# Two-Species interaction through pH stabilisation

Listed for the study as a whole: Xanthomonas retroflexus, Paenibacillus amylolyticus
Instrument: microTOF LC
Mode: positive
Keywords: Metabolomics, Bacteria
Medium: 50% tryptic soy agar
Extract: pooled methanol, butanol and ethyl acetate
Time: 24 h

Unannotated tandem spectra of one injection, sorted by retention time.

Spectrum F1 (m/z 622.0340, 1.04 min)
Mz:245.946; h:2
Mz:289.949; h:4
Mz:331.957; h:3
Mz:351.962; h:2
Mz:393.972; h:6
Mz:413.978; h:4
Mz:415.978; h:3
Mz:455.984; h:3
Mz:475.987; h:5
Mz:477.987; h:7
Mz:540.003; h:18
Mz:541.008; h:3
Mz:558.014; h:7
Mz:622.030; h:100

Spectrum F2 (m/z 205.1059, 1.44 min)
Mz:91.065; h:10
Mz:115.065; h:52
Mz:117.068; h:28
Mz:118.075; h:100
Mz:119.077; h:10
Mz:130.074; h:25
Mz:132.090; h:20
Mz:142.076; h:33
Mz:143.081; h:74
Mz:144.088; h:41
Mz:146.069; h:63
Mz:159.099; h:10
Mz:170.067; h:17
Mz:188.078; h:9

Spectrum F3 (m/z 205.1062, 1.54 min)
Mz:91.065; h:9
Mz:115.065; h:50
Mz:116.068; h:9
Mz:117.069; h:29
Mz:118.075; h:100
Mz:119.077; h:8
Mz:130.075; h:21
Mz:132.089; h:31
Mz:142.075; h:29
Mz:143.082; h:61
Mz:144.089; h:31
Mz:146.069; h:57
Mz:159.099; h:12
Mz:170.068; h:21

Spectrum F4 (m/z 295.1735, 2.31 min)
Mz:91.065; h:28
Mz:118.075; h:8
Mz:119.059; h:52
Mz:120.065; h:11
Mz:136.085; h:100
Mz:137.087; h:8

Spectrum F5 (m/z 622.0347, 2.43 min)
Mz:129.110; h:2
Mz:155.092; h:2
Mz:289.950; h:3
Mz:331.957; h:3
Mz:351.968; h:2
Mz:393.974; h:8
Mz:413.978; h:3
Mz:455.987; h:4
Mz:475.992; h:3
Mz:477.989; h:8
Mz:540.005; h:17
Mz:541.007; h:3
Mz:558.014; h:6
Mz:622.030; h:100

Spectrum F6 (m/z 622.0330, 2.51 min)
Mz:155.091; h:4
Mz:171.087; h:3
Mz:329.959; h:3
Mz:331.962; h:4
Mz:351.967; h:3
Mz:393.975; h:6
Mz:413.979; h:3
Mz:415.974; h:4
Mz:455.991; h:5
Mz:475.992; h:4
Mz:477.993; h:9
Mz:540.006; h:20
Mz:558.017; h:6
Mz:622.031; h:100

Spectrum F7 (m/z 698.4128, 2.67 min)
Mz:171.118; h:6
Mz:183.157; h:26
Mz:199.114; h:6
Mz:211.151; h:40
Mz:217.125; h:57
Mz:268.170; h:23
Mz:294.186; h:22
Mz:312.197; h:100
Mz:313.199; h:19
Mz:318.170; h:39
Mz:383.231; h:14
Mz:482.297; h:8
Mz:528.302; h:20
Mz:529.304; h:7

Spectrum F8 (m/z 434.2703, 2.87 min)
Mz:120.091; h:17
Mz:129.113; h:34
Mz:141.110; h:14
Mz:147.085; h:42
Mz:216.140; h:36
Mz:217.142; h:16
Mz:244.136; h:100
Mz:245.136; h:22
Mz:247.118; h:22
Mz:263.143; h:20
Mz:297.197; h:23
Mz:315.207; h:28
Mz:353.221; h:22
Mz:369.253; h:16

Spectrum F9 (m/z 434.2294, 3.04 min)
Mz:110.083; h:83
Mz:120.091; h:23
Mz:129.113; h:68
Mz:176.125; h:28
Mz:207.155; h:18
Mz:217.139; h:18
Mz:223.160; h:18
Mz:226.127; h:28
Mz:234.131; h:19
Mz:235.129; h:18
Mz:251.156; h:23
Mz:263.144; h:100
Mz:337.153; h:19
Mz:355.164; h:18

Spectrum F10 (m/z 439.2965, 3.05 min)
Mz:183.157; h:15
Mz:211.152; h:17
Mz:229.161; h:100
Mz:230.164; h:10
Mz:326.212; h:52
Mz:327.213; h:10

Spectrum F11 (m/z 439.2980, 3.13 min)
Mz:183.157; h:20
Mz:211.152; h:21
Mz:229.162; h:100
Mz:230.165; h:11
Mz:326.212; h:60
Mz:327.215; h:11

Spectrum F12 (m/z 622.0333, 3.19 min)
Mz:183.155; h:2
Mz:197.135; h:4
Mz:211.150; h:2
Mz:280.168; h:4
Mz:331.957; h:3
Mz:393.976; h:5
Mz:413.980; h:3
Mz:415.974; h:3
Mz:455.985; h:3
Mz:475.995; h:3
Mz:477.991; h:7
Mz:540.005; h:16
Mz:558.014; h:5
Mz:622.029; h:100

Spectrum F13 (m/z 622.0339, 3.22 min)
Mz:197.137; h:2
Mz:331.956; h:3
Mz:351.959; h:2
Mz:379.234; h:3
Mz:393.969; h:5
Mz:413.976; h:3
Mz:415.977; h:2
Mz:455.988; h:4
Mz:475.994; h:5
Mz:477.989; h:6
Mz:540.006; h:21
Mz:541.008; h:3
Mz:558.019; h:6
Mz:622.030; h:100

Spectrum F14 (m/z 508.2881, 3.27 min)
Mz:136.085; h:44
Mz:155.092; h:22
Mz:183.158; h:16
Mz:217.140; h:23
Mz:229.162; h:100
Mz:230.162; h:12
Mz:244.172; h:30
Mz:245.141; h:12
Mz:249.165; h:15
Mz:252.141; h:12
Mz:261.127; h:12
Mz:326.208; h:11
Mz:337.226; h:42
Mz:365.219; h:18

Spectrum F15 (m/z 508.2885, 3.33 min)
Mz:120.091; h:12
Mz:136.085; h:39
Mz:155.092; h:25
Mz:183.157; h:20
Mz:217.140; h:18
Mz:229.161; h:100
Mz:230.164; h:19
Mz:240.174; h:6
Mz:244.170; h:26
Mz:245.143; h:7
Mz:249.167; h:17
Mz:252.141; h:12
Mz:337.225; h:30
Mz:365.221; h:12

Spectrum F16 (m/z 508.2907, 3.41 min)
Mz:120.090; h:22
Mz:136.085; h:52
Mz:155.091; h:44
Mz:183.157; h:35
Mz:217.141; h:60
Mz:226.162; h:17
Mz:233.134; h:31
Mz:240.176; h:22
Mz:244.172; h:100
Mz:252.140; h:37
Mz:261.129; h:17
Mz:337.227; h:84
Mz:338.231; h:19
Mz:365.221; h:39

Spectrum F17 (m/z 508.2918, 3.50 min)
Mz:136.084; h:36
Mz:155.090; h:45
Mz:183.157; h:29
Mz:217.141; h:58
Mz:233.135; h:35
Mz:240.176; h:18
Mz:244.171; h:92
Mz:245.144; h:20
Mz:252.141; h:33
Mz:261.130; h:16
Mz:304.697; h:17
Mz:337.226; h:100
Mz:338.231; h:22
Mz:365.221; h:42

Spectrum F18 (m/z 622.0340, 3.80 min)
Mz:120.090; h:4
Mz:233.170; h:4
Mz:318.184; h:5
Mz:331.957; h:5
Mz:393.975; h:6
Mz:413.978; h:4
Mz:415.974; h:3
Mz:455.990; h:4
Mz:475.994; h:7
Mz:477.992; h:7
Mz:540.004; h:16
Mz:541.009; h:3
Mz:558.017; h:7
Mz:622.030; h:100

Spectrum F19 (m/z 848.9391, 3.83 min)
Mz:147.086; h:5
Mz:226.131; h:5
Mz:244.135; h:33
Mz:245.140; h:8
Mz:263.140; h:4
Mz:341.187; h:100
Mz:342.189; h:13
Mz:360.191; h:5
Mz:363.181; h:5
Mz:474.218; h:11
Mz:530.779; h:5
Mz:531.281; h:4
Mz:656.351; h:5
Mz:684.350; h:11

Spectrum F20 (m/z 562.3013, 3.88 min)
Mz:120.092; h:26
Mz:129.112; h:11
Mz:169.141; h:9
Mz:197.135; h:17
Mz:217.140; h:16
Mz:226.161; h:38
Mz:263.146; h:100
Mz:264.150; h:17
Mz:326.173; h:19
Mz:355.216; h:9
Mz:373.227; h:17
Mz:389.222; h:11
Mz:536.287; h:17
Mz:537.289; h:12

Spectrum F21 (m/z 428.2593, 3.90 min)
Mz:169.142; h:31
Mz:171.122; h:28
Mz:197.137; h:58
Mz:199.117; h:51
Mz:202.115; h:11
Mz:263.143; h:57
Mz:264.149; h:14
Mz:280.172; h:21
Mz:284.694; h:11
Mz:296.201; h:39
Mz:298.181; h:100
Mz:299.184; h:16
Mz:369.253; h:20
Mz:397.247; h:67

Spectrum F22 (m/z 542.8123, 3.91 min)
Mz:119.093; h:6
Mz:169.141; h:15
Mz:197.137; h:27
Mz:213.099; h:5
Mz:230.121; h:23
Mz:263.145; h:100
Mz:264.148; h:13
Mz:296.200; h:23
Mz:297.205; h:6
Mz:298.181; h:12
Mz:331.164; h:11
Mz:360.195; h:41
Mz:361.200; h:8
Mz:395.265; h:5

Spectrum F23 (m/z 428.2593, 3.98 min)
Mz:169.140; h:32
Mz:171.121; h:22
Mz:197.137; h:27
Mz:199.116; h:44
Mz:202.116; h:13
Mz:263.145; h:50
Mz:264.147; h:12
Mz:280.172; h:23
Mz:284.693; h:15
Mz:296.200; h:39
Mz:298.180; h:100
Mz:299.186; h:18
Mz:369.251; h:19
Mz:397.247; h:60

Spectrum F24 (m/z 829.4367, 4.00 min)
Mz:209.100; h:8
Mz:226.126; h:23
Mz:244.137; h:35
Mz:245.137; h:6
Mz:323.178; h:9
Mz:341.187; h:100
Mz:342.188; h:19
Mz:395.232; h:7
Mz:406.210; h:8
Mz:434.206; h:23
Mz:436.255; h:6
Mz:526.269; h:11
Mz:531.257; h:6
Mz:673.337; h:12

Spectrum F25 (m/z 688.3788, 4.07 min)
Mz:116.080; h:11
Mz:155.091; h:18
Mz:169.142; h:92
Mz:170.146; h:10
Mz:197.136; h:26
Mz:241.089; h:12
Mz:245.130; h:11
Mz:310.215; h:11
Mz:338.138; h:100
Mz:339.146; h:16
Mz:409.210; h:50
Mz:410.235; h:14
Mz:437.205; h:54
Mz:438.208; h:13

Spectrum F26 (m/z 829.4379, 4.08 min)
Mz:209.099; h:8
Mz:226.126; h:22
Mz:244.136; h:31
Mz:245.136; h:6
Mz:323.178; h:8
Mz:341.186; h:100
Mz:342.187; h:14
Mz:395.232; h:8
Mz:406.212; h:7
Mz:434.205; h:21
Mz:526.266; h:14
Mz:531.257; h:6
Mz:645.344; h:6
Mz:673.336; h:10

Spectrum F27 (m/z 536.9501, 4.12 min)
Mz:120.091; h:23
Mz:129.113; h:36
Mz:136.085; h:14
Mz:169.142; h:16
Mz:197.136; h:17
Mz:217.140; h:24
Mz:226.161; h:50
Mz:240.141; h:24
Mz:245.134; h:23
Mz:263.144; h:100
Mz:264.145; h:14
Mz:326.176; h:17
Mz:371.188; h:14
Mz:389.201; h:20

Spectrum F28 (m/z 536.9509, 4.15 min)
Mz:120.091; h:16
Mz:129.113; h:24
Mz:136.085; h:16
Mz:169.141; h:26
Mz:197.136; h:13
Mz:217.140; h:37
Mz:226.161; h:51
Mz:240.141; h:21
Mz:245.135; h:18
Mz:263.145; h:100
Mz:264.150; h:18
Mz:326.176; h:17
Mz:371.193; h:15
Mz:389.202; h:20

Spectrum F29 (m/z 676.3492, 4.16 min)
Mz:120.091; h:10
Mz:129.112; h:8
Mz:181.104; h:7
Mz:197.135; h:8
Mz:201.114; h:7
Mz:209.101; h:5
Mz:217.138; h:14
Mz:226.162; h:25
Mz:245.135; h:9
Mz:263.145; h:100
Mz:264.149; h:10
Mz:326.176; h:8
Mz:376.172; h:14
Mz:389.219; h:7

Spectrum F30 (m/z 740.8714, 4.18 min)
Mz:120.091; h:6
Mz:166.094; h:6
Mz:185.099; h:9
Mz:209.099; h:7
Mz:217.140; h:13
Mz:226.161; h:24
Mz:233.102; h:12
Mz:245.134; h:10
Mz:261.100; h:7
Mz:263.144; h:100
Mz:264.147; h:13
Mz:326.177; h:6
Mz:389.222; h:7
Mz:633.340; h:5

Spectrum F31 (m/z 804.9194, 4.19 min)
Mz:129.112; h:9
Mz:166.095; h:8
Mz:181.108; h:7
Mz:226.160; h:13
Mz:229.163; h:10
Mz:240.139; h:9
Mz:263.145; h:100
Mz:264.146; h:12
Mz:326.175; h:13
Mz:360.195; h:12
Mz:362.188; h:13
Mz:363.180; h:8
Mz:389.195; h:9
Mz:633.334; h:8

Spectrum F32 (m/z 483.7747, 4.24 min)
Mz:169.141; h:42
Mz:197.136; h:71
Mz:263.145; h:100
Mz:264.145; h:16
Mz:292.134; h:16
Mz:296.201; h:77
Mz:297.204; h:16
Mz:310.145; h:22
Mz:360.192; h:43
Mz:367.275; h:13
Mz:381.216; h:20
Mz:393.253; h:14
Mz:395.267; h:31
Mz:409.209; h:26

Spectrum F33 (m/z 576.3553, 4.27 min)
Mz:127.096; h:21
Mz:155.090; h:21
Mz:183.157; h:33
Mz:211.150; h:24
Mz:231.177; h:29
Mz:331.200; h:21
Mz:342.210; h:46
Mz:342.710; h:34
Mz:356.205; h:26
Mz:390.734; h:100
Mz:391.238; h:43
Mz:404.730; h:79
Mz:405.230; h:39
Mz:410.254; h:18

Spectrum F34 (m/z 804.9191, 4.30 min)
Mz:129.113; h:9
Mz:169.143; h:6
Mz:183.154; h:6
Mz:197.139; h:10
Mz:209.097; h:7
Mz:226.157; h:12
Mz:240.140; h:12
Mz:245.128; h:6
Mz:258.143; h:6
Mz:263.144; h:100
Mz:264.148; h:10
Mz:326.176; h:10
Mz:360.194; h:6
Mz:389.190; h:13

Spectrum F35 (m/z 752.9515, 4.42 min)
Mz:211.152; h:5
Mz:263.145; h:70
Mz:264.148; h:10
Mz:308.203; h:4
Mz:360.196; h:100
Mz:361.198; h:22
Mz:638.353; h:4

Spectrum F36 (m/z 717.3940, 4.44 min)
Mz:169.142; h:15
Mz:245.122; h:100
Mz:292.133; h:11
Mz:296.201; h:11
Mz:310.147; h:21
Mz:342.186; h:14
Mz:381.217; h:31
Mz:409.209; h:59
Mz:410.210; h:13
Mz:455.265; h:22
Mz:480.283; h:14
Mz:508.278; h:32
Mz:583.327; h:37
Mz:584.324; h:11

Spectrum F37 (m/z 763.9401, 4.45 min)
Mz:183.159; h:10
Mz:211.152; h:15
Mz:263.145; h:57
Mz:264.149; h:6
Mz:308.201; h:6
Mz:360.194; h:100
Mz:361.200; h:18
Mz:382.176; h:6
Mz:527.800; h:6
Mz:707.393; h:14
Mz:707.898; h:11

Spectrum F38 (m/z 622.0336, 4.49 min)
Mz:289.950; h:3
Mz:290.932; h:3
Mz:329.956; h:2
Mz:331.959; h:3
Mz:351.960; h:2
Mz:393.972; h:6
Mz:413.978; h:4
Mz:415.971; h:3
Mz:455.990; h:4
Mz:475.993; h:5
Mz:477.992; h:6
Mz:540.006; h:15
Mz:558.017; h:5
Mz:622.030; h:100

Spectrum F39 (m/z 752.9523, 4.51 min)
Mz:195.119; h:5
Mz:197.136; h:5
Mz:211.152; h:4
Mz:263.145; h:74
Mz:264.147; h:8
Mz:308.201; h:6
Mz:360.196; h:100
Mz:361.198; h:25
Mz:362.200; h:4
Mz:751.436; h:4

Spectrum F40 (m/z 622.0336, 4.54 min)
Mz:269.949; h:2
Mz:289.952; h:2
Mz:290.935; h:2
Mz:331.958; h:3
Mz:351.966; h:2
Mz:393.974; h:6
Mz:413.981; h:4
Mz:415.973; h:3
Mz:455.988; h:3
Mz:475.998; h:4
Mz:477.991; h:6
Mz:540.006; h:21
Mz:558.015; h:5
Mz:622.031; h:100

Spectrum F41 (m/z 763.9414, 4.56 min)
Mz:183.157; h:8
Mz:195.120; h:6
Mz:211.151; h:12
Mz:263.146; h:43
Mz:264.149; h:7
Mz:360.194; h:100
Mz:361.199; h:20
Mz:382.179; h:5
Mz:421.280; h:4
Mz:707.401; h:10
Mz:707.900; h:9
Mz:708.396; h:5

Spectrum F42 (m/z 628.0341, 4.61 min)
Mz:136.085; h:73
Mz:169.141; h:18
Mz:181.105; h:51
Mz:183.157; h:15
Mz:197.136; h:27
Mz:211.153; h:14
Mz:231.177; h:40
Mz:258.108; h:11
Mz:264.140; h:14
Mz:275.107; h:40
Mz:292.135; h:100
Mz:293.136; h:16
Mz:421.176; h:24
Mz:422.177; h:12

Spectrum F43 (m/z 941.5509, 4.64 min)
Mz:136.087; h:34
Mz:181.106; h:32
Mz:183.157; h:14
Mz:197.137; h:18
Mz:211.153; h:20
Mz:231.178; h:16
Mz:258.114; h:14
Mz:275.109; h:21
Mz:292.135; h:100
Mz:293.136; h:16
Mz:324.234; h:16
Mz:421.174; h:68
Mz:422.175; h:16
Mz:441.310; h:39

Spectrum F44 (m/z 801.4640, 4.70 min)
Mz:169.141; h:51
Mz:170.148; h:10
Mz:183.158; h:23
Mz:197.136; h:25
Mz:211.152; h:30
Mz:310.217; h:16
Mz:338.139; h:73
Mz:339.146; h:13
Mz:342.242; h:44
Mz:409.209; h:60
Mz:410.224; h:11
Mz:437.205; h:100
Mz:438.210; h:26
Mz:550.288; h:15

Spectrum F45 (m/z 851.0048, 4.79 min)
Mz:169.142; h:34
Mz:183.157; h:16
Mz:197.136; h:11
Mz:211.152; h:24
Mz:231.178; h:37
Mz:324.232; h:13
Mz:338.139; h:42
Mz:409.211; h:54
Mz:410.214; h:13
Mz:437.205; h:100
Mz:438.207; h:18
Mz:441.309; h:29
Mz:550.287; h:25
Mz:615.875; h:10

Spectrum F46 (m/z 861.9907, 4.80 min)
Mz:169.141; h:36
Mz:183.156; h:16
Mz:197.135; h:13
Mz:211.153; h:18
Mz:231.177; h:30
Mz:324.232; h:12
Mz:338.140; h:32
Mz:409.210; h:36
Mz:437.204; h:63
Mz:438.206; h:11
Mz:441.308; h:22
Mz:500.294; h:11
Mz:550.286; h:17
Mz:861.993; h:100

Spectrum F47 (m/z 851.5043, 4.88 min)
Mz:169.142; h:36
Mz:183.158; h:14
Mz:197.137; h:10
Mz:211.150; h:32
Mz:231.177; h:45
Mz:324.231; h:16
Mz:338.139; h:42
Mz:339.144; h:11
Mz:409.208; h:52
Mz:437.204; h:100
Mz:438.204; h:19
Mz:441.308; h:25
Mz:461.272; h:12
Mz:550.284; h:26

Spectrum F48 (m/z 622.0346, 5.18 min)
Mz:247.940; h:2
Mz:287.953; h:2
Mz:290.934; h:2
Mz:331.958; h:4
Mz:351.963; h:2
Mz:393.972; h:6
Mz:413.980; h:4
Mz:415.973; h:2
Mz:455.990; h:4
Mz:475.997; h:4
Mz:477.991; h:10
Mz:540.006; h:18
Mz:558.015; h:5
Mz:622.030; h:100

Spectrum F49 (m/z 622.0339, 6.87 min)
Mz:287.953; h:2
Mz:289.946; h:3
Mz:331.955; h:4
Mz:351.962; h:3
Mz:393.971; h:5
Mz:413.979; h:3
Mz:415.976; h:3
Mz:455.990; h:3
Mz:475.994; h:6
Mz:477.989; h:7
Mz:540.004; h:20
Mz:541.008; h:2
Mz:558.012; h:5
Mz:622.028; h:100

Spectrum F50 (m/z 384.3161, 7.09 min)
Mz:98.069; h:6
Mz:105.079; h:5
Mz:124.123; h:9
Mz:133.075; h:63
Mz:152.115; h:15
Mz:170.126; h:22
Mz:171.129; h:4
Mz:195.087; h:4
Mz:198.121; h:13
Mz:223.080; h:10
Mz:338.309; h:100
Mz:339.311; h:29
Mz:384.312; h:14

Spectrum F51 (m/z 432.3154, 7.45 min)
Mz:172.120; h:15
Mz:200.115; h:16
Mz:218.124; h:53
Mz:219.128; h:6
Mz:246.117; h:10
Mz:264.130; h:4
Mz:386.307; h:100
Mz:387.310; h:27
Mz:388.312; h:4
Mz:432.311; h:9

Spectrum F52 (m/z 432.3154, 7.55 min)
Mz:172.121; h:13
Mz:200.115; h:12
Mz:218.124; h:53
Mz:219.127; h:6
Mz:246.118; h:9
Mz:386.308; h:100
Mz:387.309; h:22
Mz:432.313; h:15

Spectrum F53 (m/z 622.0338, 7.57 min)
Mz:289.954; h:2
Mz:290.935; h:2
Mz:329.958; h:2
Mz:351.962; h:2
Mz:393.972; h:7
Mz:413.975; h:4
Mz:415.972; h:3
Mz:455.988; h:4
Mz:475.994; h:5
Mz:477.994; h:5
Mz:540.003; h:18
Mz:541.007; h:2
Mz:558.011; h:5
Mz:622.029; h:100

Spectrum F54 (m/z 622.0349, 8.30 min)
Mz:267.946; h:2
Mz:287.950; h:2
Mz:331.953; h:3
Mz:351.963; h:2
Mz:391.981; h:2
Mz:393.977; h:5
Mz:413.984; h:4
Mz:415.976; h:2
Mz:455.986; h:5
Mz:475.991; h:4
Mz:477.991; h:6
Mz:540.004; h:17
Mz:558.014; h:6
Mz:622.030; h:100

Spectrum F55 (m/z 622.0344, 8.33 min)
Mz:289.953; h:2
Mz:331.957; h:2
Mz:373.964; h:2
Mz:393.968; h:4
Mz:413.982; h:4
Mz:415.969; h:2
Mz:455.985; h:5
Mz:475.991; h:5
Mz:477.989; h:6
Mz:540.002; h:16
Mz:541.005; h:3
Mz:558.013; h:5
Mz:619.441; h:2
Mz:622.030; h:100

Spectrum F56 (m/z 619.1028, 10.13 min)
Mz:287.954; h:9
Mz:289.949; h:9
Mz:309.962; h:9
Mz:331.955; h:14
Mz:351.965; h:14
Mz:393.972; h:21
Mz:413.980; h:16
Mz:415.970; h:14
Mz:455.988; h:23
Mz:475.995; h:28
Mz:477.990; h:33
Mz:540.007; h:86
Mz:558.013; h:19
Mz:619.096; h:100

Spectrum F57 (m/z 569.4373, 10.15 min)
Mz:157.109; h:24
Mz:219.181; h:24
Mz:251.149; h:15
Mz:252.152; h:6
Mz:307.209; h:30
Mz:308.214; h:5
Mz:363.271; h:100
Mz:364.274; h:27
Mz:369.207; h:5
Mz:513.374; h:7
Mz:567.369; h:12
Mz:569.435; h:51

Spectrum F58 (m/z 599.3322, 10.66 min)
Mz:599.326; h:100

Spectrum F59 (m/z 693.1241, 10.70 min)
Mz:188.153; h:3
Mz:223.073; h:4
Mz:234.158; h:11
Mz:299.064; h:2
Mz:402.986; h:4
Mz:418.040; h:3
Mz:420.997; h:3
Mz:551.500; h:5
Mz:693.115; h:100

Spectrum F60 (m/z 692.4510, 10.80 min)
Mz:188.151; h:14
Mz:234.155; h:100
Mz:235.159; h:13

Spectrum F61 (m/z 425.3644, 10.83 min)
Mz:407.295; h:13
Mz:423.328; h:100

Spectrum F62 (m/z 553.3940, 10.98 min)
Mz:551.375; h:8
Mz:553.389; h:100

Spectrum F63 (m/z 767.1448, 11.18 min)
Mz:223.067; h:7
Mz:299.063; h:5
Mz:301.062; h:6
Mz:355.070; h:5
Mz:357.067; h:6
Mz:400.984; h:6
Mz:401.983; h:5
Mz:402.980; h:12
Mz:418.999; h:5
Mz:420.003; h:6
Mz:420.994; h:8
Mz:476.996; h:6
Mz:491.053; h:5
Mz:767.135; h:100
